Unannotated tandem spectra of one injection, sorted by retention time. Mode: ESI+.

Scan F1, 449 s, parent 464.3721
<peak_mz>74.0978 149.0218 171.1403 327.0462 343.0100 464.3786</peak_mz>
<intensity>0.72 0.11 0.42 0.05 0.06 1.00</intensity>

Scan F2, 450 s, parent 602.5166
<peak_mz>88.1131 195.1222 212.1141 602.5146</peak_mz>
<intensity>0.81 0.02 0.30 1.00</intensity>

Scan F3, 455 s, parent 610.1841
<peak_mz>147.0658 221.0859 266.9908 267.0032 281.0529 326.9585 355.0711 400.9900 415.0346 610.1864</peak_mz>
<intensity>0.02 0.06 0.03 0.05 0.11 0.04 0.50 0.07 0.05 1.00</intensity>

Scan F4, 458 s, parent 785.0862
<peak_mz>146.9823 455.2543 579.5343 580.5421 601.5175 602.5363 725.5115 726.4819 726.5151 785.0905</peak_mz>
<intensity>0.17 0.07 0.39 0.08 0.70 0.10 1.00 0.07 0.16 0.41</intensity>

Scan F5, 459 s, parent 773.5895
<peak_mz>184.0736 492.3535 495.2693 579.5449 601.5251 725.5125 762.5731 762.6061 763.6188 773.5895</peak_mz>
<intensity>0.30 0.06 0.06 0.07 0.06 0.19 0.43 1.00 0.05 0.24</intensity>

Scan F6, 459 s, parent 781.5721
<peak_mz>119.0434 492.2814 492.3422 579.5307 646.4406 646.9565 654.2825 654.2977 779.1069 781.5753</peak_mz>
<intensity>0.01 0.01 0.21 0.07 0.08 0.01 0.02 0.01 0.02 1.00</intensity>

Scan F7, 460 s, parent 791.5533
<peak_mz>87.0600 129.1026 451.2128 685.4150 791.5480</peak_mz>
<intensity>0.11 0.60 0.01 0.04 1.00</intensity>

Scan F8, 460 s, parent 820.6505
<peak_mz>184.0732 762.6017 820.6539</peak_mz>
<intensity>0.18 1.00 0.18</intensity>

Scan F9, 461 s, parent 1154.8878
<peak_mz>762.5684 762.5967 763.5779 763.6085 764.5799 764.6055 784.5742 785.5671 785.6015 1154.9019</peak_mz>
<intensity>0.21 0.77 0.65 0.47 0.43 0.71 1.00 0.23 0.38 0.63</intensity>

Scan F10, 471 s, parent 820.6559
<peak_mz>184.0731 758.4869 760.4987 762.5946 820.6542</peak_mz>
<intensity>0.16 0.01 0.02 1.00 0.18</intensity>

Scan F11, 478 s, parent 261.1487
<peak_mz>98.9765 99.9779 116.9893 140.0064 158.9967 159.9986 160.0370</peak_mz>
<intensity>1.00 0.11 0.09 0.25 0.11 0.24 0.05</intensity>

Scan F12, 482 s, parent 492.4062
<peak_mz>60.0827 102.1279 251.0461 307.1080 363.1707 369.0188 411.1091 419.2372 475.2948 492.4026</peak_mz>
<intensity>0.02 1.00 0.06 0.07 0.14 0.01 0.02 0.11 0.11 0.25</intensity>

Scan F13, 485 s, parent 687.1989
<peak_mz>207.0378 222.0816 281.0512 341.0274 342.0159 344.0099 430.0960 431.0887 432.0930 687.1949</peak_mz>
<intensity>0.05 0.05 0.03 0.09 0.10 0.13 0.09 0.11 0.04 1.00</intensity>

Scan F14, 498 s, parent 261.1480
<peak_mz>54.9905 98.9750 99.9773 140.0023 140.9997 158.9936 159.0358 160.0011 201.0232 201.0598</peak_mz>
<intensity>0.22 1.00 0.23 0.29 0.22 0.30 0.46 0.38 0.05 0.16</intensity>

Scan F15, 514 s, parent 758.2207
<peak_mz>147.0645 221.0838 281.0509 299.0635 341.0176 355.0702 415.0363 429.0882 503.1077 758.2193</peak_mz>
<intensity>0.01 0.03 0.15 0.02 0.08 0.05 0.05 0.09 0.13 1.00</intensity>

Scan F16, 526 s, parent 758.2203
<peak_mz>147.0641 221.0850 281.0518 299.0658 341.0157 355.0699 415.0397 429.0901 503.1081 758.2224</peak_mz>
<intensity>0.01 0.02 0.15 0.02 0.07 0.04 0.04 0.07 0.13 1.00</intensity>

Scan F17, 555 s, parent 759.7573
<peak_mz>102.1279 337.2360 338.2445 355.2538 397.3018 696.5894 697.5920 699.5760 699.6022 759.7532</peak_mz>
<intensity>1.00 0.15 0.08 0.07 0.03 0.13 0.11 0.09 0.06 0.75</intensity>

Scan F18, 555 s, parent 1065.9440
<peak_mz>149.0234 167.0343 279.1593 360.3527 391.2847 408.3099 640.6283 658.6389 675.6654 1065.9406</peak_mz>
<intensity>0.16 0.04 0.08 0.05 1.00 0.04 0.77 0.04 0.26 0.21</intensity>

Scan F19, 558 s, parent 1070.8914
<peak_mz>301.1410 413.2670 414.2716 431.2762 663.4592 680.6191 1070.8960</peak_mz>
<intensity>0.01 0.94 0.02 0.01 0.02 1.00 0.73</intensity>

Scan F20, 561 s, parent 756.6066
<peak_mz>337.2421 355.2533 365.1382 366.1384 397.2968 416.3105 641.6359 696.5850 714.5907 756.6069</peak_mz>
<intensity>0.25 0.05 0.01 0.02 0.03 0.02 0.01 0.40 0.02 1.00</intensity>

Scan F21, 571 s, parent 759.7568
<peak_mz>59.0641 102.1285 699.4969 759.7626</peak_mz>
<intensity>0.05 1.00 0.22 0.62</intensity>

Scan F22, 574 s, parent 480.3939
<peak_mz>88.1131 89.1163 90.0973 90.1128 90.1203 344.9422 372.9719 480.3952</peak_mz>
<intensity>1.00 0.45 0.02 0.01 0.02 0.04 0.10 0.82</intensity>

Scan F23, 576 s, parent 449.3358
<peak_mz>59.0622 59.0755 449.3326</peak_mz>
<intensity>0.78 0.12 1.00</intensity>

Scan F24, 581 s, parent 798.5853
<peak_mz>149.0243 167.0331 261.1573 279.1568 279.1664 391.2869 408.3112 408.3235 798.5930</peak_mz>
<intensity>0.35 0.09 0.03 0.06 0.04 1.00 0.06 0.02 0.24</intensity>

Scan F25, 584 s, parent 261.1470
<peak_mz>98.9752 99.9783 140.0016 141.0049 158.9956 159.0333 159.9980 160.0370 201.0603 201.1009</peak_mz>
<intensity>1.00 0.30 0.31 0.23 0.37 0.20 0.38 0.45 0.22 0.29</intensity>

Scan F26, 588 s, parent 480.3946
<peak_mz>88.1125 89.1154 90.1242 177.0912 272.0155 316.9162 344.9493 372.9721 427.3475 480.3947</peak_mz>
<intensity>1.00 0.40 0.06 0.04 0.04 0.04 0.04 0.16 0.06 0.63</intensity>

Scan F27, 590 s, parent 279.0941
<peak_mz>88.1106 98.9760 149.0237 158.9978 159.0327 177.0043 177.0433 201.0449 219.0531 279.0929</peak_mz>
<intensity>0.04 1.00 0.28 0.72 0.44 0.08 0.08 0.16 0.23 0.30</intensity>

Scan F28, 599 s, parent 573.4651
<peak_mz>59.0624 59.0714 59.0750 384.3167 414.2605 522.3035 573.4690</peak_mz>
<intensity>0.15 0.04 0.02 0.03 0.11 0.06 1.00</intensity>

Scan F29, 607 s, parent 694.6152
<peak_mz>153.0917 219.1389 265.2523 417.3348 457.3673 471.3829 485.4000 579.5324 677.5862 694.6124</peak_mz>
<intensity>0.03 0.02 0.02 0.02 0.04 0.02 0.02 1.00 0.10 0.35</intensity>

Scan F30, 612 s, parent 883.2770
<peak_mz>577.8101 578.8160 579.8224 580.8287 581.8324 610.8735 611.8813 612.8838 613.8933 883.2763</peak_mz>
<intensity>0.02 0.23 0.23 0.15 0.07 0.13 0.14 0.07 0.02 1.00</intensity>

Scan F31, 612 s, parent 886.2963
<peak_mz>580.8300 581.8359 582.8371 612.8857 613.8907 614.8950 886.2942</peak_mz>
<intensity>0.05 0.57 0.05 0.02 0.30 0.03 1.00</intensity>

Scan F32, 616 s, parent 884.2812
<peak_mz>578.8212 579.8222 580.8284 581.8368 582.8284 610.8785 611.8777 612.8857 613.8904 884.2817</peak_mz>
<intensity>0.01 0.28 0.26 0.09 0.02 0.02 0.16 0.13 0.06 1.00</intensity>

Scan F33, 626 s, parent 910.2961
<peak_mz>604.8361 605.8434 606.8487 607.8542 608.8595 609.8646 610.8749 611.8837 612.8737 910.3030</peak_mz>
<intensity>0.01 0.19 0.21 0.24 0.18 0.13 0.12 0.07 0.04 1.00</intensity>

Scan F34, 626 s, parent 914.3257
<peak_mz>608.8619 609.8671 610.8732 611.8793 612.8855 613.8911 614.9009 911.4080 914.3260</peak_mz>
<intensity>0.04 0.42 0.44 0.35 0.20 0.09 0.01 0.01 1.00</intensity>

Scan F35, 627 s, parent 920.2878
<peak_mz>610.8771 611.8801 612.8852 613.8915 614.8950 615.8981 616.9016</peak_mz>
<intensity>0.01 0.01 0.02 0.33 0.80 1.00 0.05</intensity>

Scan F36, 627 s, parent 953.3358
<peak_mz>59.0622 59.0763 613.8646 613.8974 614.8937 615.9030 846.5400 920.2819 950.3077 953.3420</peak_mz>
<intensity>0.09 0.01 0.03 0.08 0.11 0.16 0.04 0.21 0.02 1.00</intensity>

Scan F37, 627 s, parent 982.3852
<peak_mz>88.1136 922.2443 922.2850 922.3151 922.3408 923.2567 923.3124 924.2578 924.2940 982.3875</peak_mz>
<intensity>0.14 0.01 0.01 0.02 0.01 0.02 0.17 0.01 0.03 1.00</intensity>

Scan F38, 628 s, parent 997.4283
<peak_mz>102.1280 611.8627 611.8810 612.8492 612.8981 709.8224 915.2554 915.2905 980.7465 997.4138</peak_mz>
<intensity>0.20 0.02 0.02 0.02 0.03 0.01 0.02 0.01 0.02 1.00</intensity>

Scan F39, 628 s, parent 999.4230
<peak_mz>100.1134 102.1284 103.1324 610.8663 612.8777 613.8918 917.2343 917.2728 938.2654 999.4224</peak_mz>
<intensity>0.02 0.22 0.01 0.01 0.02 0.14 0.01 0.05 0.01 1.00</intensity>

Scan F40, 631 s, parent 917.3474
<peak_mz>611.8783 612.8831 613.8907 614.8940 914.4099 917.3403</peak_mz>
<intensity>0.10 0.85 0.56 0.06 0.01 1.00</intensity>

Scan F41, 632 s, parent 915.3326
<peak_mz>609.8668 610.8732 611.8798 612.8846 613.8907 614.8924 912.4148 915.3324</peak_mz>
<intensity>0.04 0.41 0.44 0.28 0.10 0.01 0.01 1.00</intensity>

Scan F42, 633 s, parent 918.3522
<peak_mz>611.9347 612.8860 613.8896 614.8974 915.4135 918.3471</peak_mz>
<intensity>0.01 0.17 1.00 0.17 0.01 0.95</intensity>

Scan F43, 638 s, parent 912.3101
<peak_mz>606.8466 607.8539 608.8602 609.8674 610.8729 611.8784 612.8846 613.8912 912.3135</peak_mz>
<intensity>0.02 0.20 0.22 0.22 0.15 0.10 0.06 0.03 1.00</intensity>

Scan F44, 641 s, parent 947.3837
<peak_mz>610.8765 611.8794 612.8869 613.8907 641.9205 642.9321 643.9337 644.9421 645.9467 947.3880</peak_mz>
<intensity>0.07 0.10 0.07 0.02 0.02 0.18 0.21 0.09 0.05 1.00</intensity>

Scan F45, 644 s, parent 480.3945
<peak_mz>88.1120 89.1164 90.1195 372.9741</peak_mz>
<intensity>1.00 0.30 0.02 0.08</intensity>

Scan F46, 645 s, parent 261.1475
<peak_mz>98.9759 99.9796 141.0050 142.0301 158.9991 159.0401 159.9943 160.0362 201.0101 242.9768</peak_mz>
<intensity>1.00 0.29 0.35 0.15 0.49 0.18 0.25 0.21 0.12 0.16</intensity>

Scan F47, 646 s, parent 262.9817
<peak_mz>98.9718 98.9817 101.0100 104.9922 143.0169 143.0561 159.0280 180.9794 203.1106 262.9821</peak_mz>
<intensity>0.03 0.16 0.05 0.34 0.23 0.19 0.09 0.05 0.05 1.00</intensity>

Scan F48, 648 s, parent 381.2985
<peak_mz>102.1267 104.9887 216.9471 238.9285 260.9583 278.9577 320.9290 320.9530 339.9780 381.2958</peak_mz>
<intensity>0.04 0.03 0.06 0.02 0.53 0.05 0.07 0.10 0.18 1.00</intensity>

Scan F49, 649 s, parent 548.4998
<peak_mz>107.0489 149.0607 167.0690 317.1030 377.1263 419.3501 451.3720 475.4139 531.3951 548.4986</peak_mz>
<intensity>0.28 0.64 0.29 0.19 0.17 0.88 0.17 1.00 0.35 0.88</intensity>

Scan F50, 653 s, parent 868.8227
<peak_mz>253.2529 254.2564 579.5349 580.5378 581.5401 868.8198</peak_mz>
<intensity>0.01 0.01 0.30 0.93 1.00 0.86</intensity>

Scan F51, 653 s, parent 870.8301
<peak_mz>254.2546 579.5347 580.5370 581.5392 582.5424 583.5458 870.8297</peak_mz>
<intensity>0.01 0.07 0.28 0.58 0.62 0.30 1.00</intensity>

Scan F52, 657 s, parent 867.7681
<peak_mz>253.2533 579.5340 580.5369</peak_mz>
<intensity>0.02 0.61 1.00</intensity>

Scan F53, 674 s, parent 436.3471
<peak_mz>57.0713 85.0993 149.0231 167.0350 289.9854</peak_mz>
<intensity>0.04 0.19 1.00 0.07 0.17</intensity>

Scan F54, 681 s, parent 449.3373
<peak_mz>59.0624 102.1272</peak_mz>
<intensity>1.00 0.04</intensity>

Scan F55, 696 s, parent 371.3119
<peak_mz>59.0637 104.9929 129.0558 250.8717 268.2550</peak_mz>
<intensity>1.00 0.18 0.49 0.14 0.14</intensity>

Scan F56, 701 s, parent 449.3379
<peak_mz>59.0622 59.0842 405.0205 431.8872 449.3349</peak_mz>
<intensity>1.00 0.04 0.06 0.03 0.92</intensity>

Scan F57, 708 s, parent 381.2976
<peak_mz>88.1128 102.1292 103.1276 260.9579 262.9803 278.9709 320.9550 381.2983</peak_mz>
<intensity>0.03 0.03 0.01 0.24 0.01 0.02 0.12 1.00</intensity>

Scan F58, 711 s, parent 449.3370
<peak_mz>59.0620 98.9857 102.1307 306.9291 306.9884 344.9735 388.9193 389.1699 405.0285 449.3413</peak_mz>
<intensity>0.90 0.02 0.02 0.02 0.02 0.02 0.02 0.03 0.04 1.00</intensity>

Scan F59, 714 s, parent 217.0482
<peak_mz>54.9865 71.9519 98.9759 115.9614 157.0160 158.0125 175.9850 180.9811 217.0474</peak_mz>
<intensity>0.02 0.06 1.00 0.07 0.03 0.81 0.06 0.06 0.08</intensity>

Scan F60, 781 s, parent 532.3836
<peak_mz>55.0213 89.0056 115.0202 143.0160 329.2154 403.2324 413.2929 515.3598 515.4131 532.3894</peak_mz>
<intensity>0.03 0.03 0.04 0.39 0.40 0.03 0.03 0.08 1.00 0.32</intensity>

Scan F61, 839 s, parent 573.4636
<peak_mz>59.0625 261.1099 384.3190 453.1798 453.2023 511.1532 513.2119 513.2468 573.4637</peak_mz>
<intensity>0.47 0.04 0.07 0.06 0.05 0.07 0.02 0.10 1.00</intensity>

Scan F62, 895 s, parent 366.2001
<peak_mz>88.1128 201.0466 261.9886 263.0172 279.0942 366.1981</peak_mz>
<intensity>0.62 0.16 0.03 0.08 1.00 0.14</intensity>

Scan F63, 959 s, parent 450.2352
<peak_mz>59.0623 98.9842 155.0697 173.0802 210.9493 217.1075 389.1814 432.8882 433.2066 450.2346</peak_mz>
<intensity>0.34 0.03 0.17 0.04 0.04 0.05 0.08 0.23 1.00 0.33</intensity>

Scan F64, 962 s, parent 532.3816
<peak_mz>55.0198 89.0060 115.0212 143.0159 161.0256 329.2157 347.2250 403.2325 413.2870 515.4130</peak_mz>
<intensity>0.04 0.02 0.04 0.36 0.04 0.38 0.03 0.03 0.03 1.00</intensity>

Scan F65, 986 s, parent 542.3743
<peak_mz>196.9747 225.0062 235.0276 253.0381 477.2942 495.3014 507.3347 525.3459 525.4028 542.3686</peak_mz>
<intensity>0.07 0.46 0.16 0.16 0.11 0.18 1.00 0.08 0.08 0.58</intensity>

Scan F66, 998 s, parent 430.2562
<peak_mz>88.1125 333.3017 344.9830 430.2525</peak_mz>
<intensity>0.79 0.04 0.06 1.00</intensity>

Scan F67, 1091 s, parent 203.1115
<peak_mz>82.9982 96.0688 101.0095 125.0708 143.0200 143.0552 155.0812 161.0643 167.0797 185.0891</peak_mz>
<intensity>1.00 0.22 0.74 0.29 0.66 0.47 0.27 0.27 0.31 0.33</intensity>

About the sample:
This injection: run type: standard; method: positive mode; material: lipid standards
Title: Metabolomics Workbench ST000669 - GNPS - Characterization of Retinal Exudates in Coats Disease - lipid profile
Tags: Metabolomics Workbench, ST000669, MS analysis
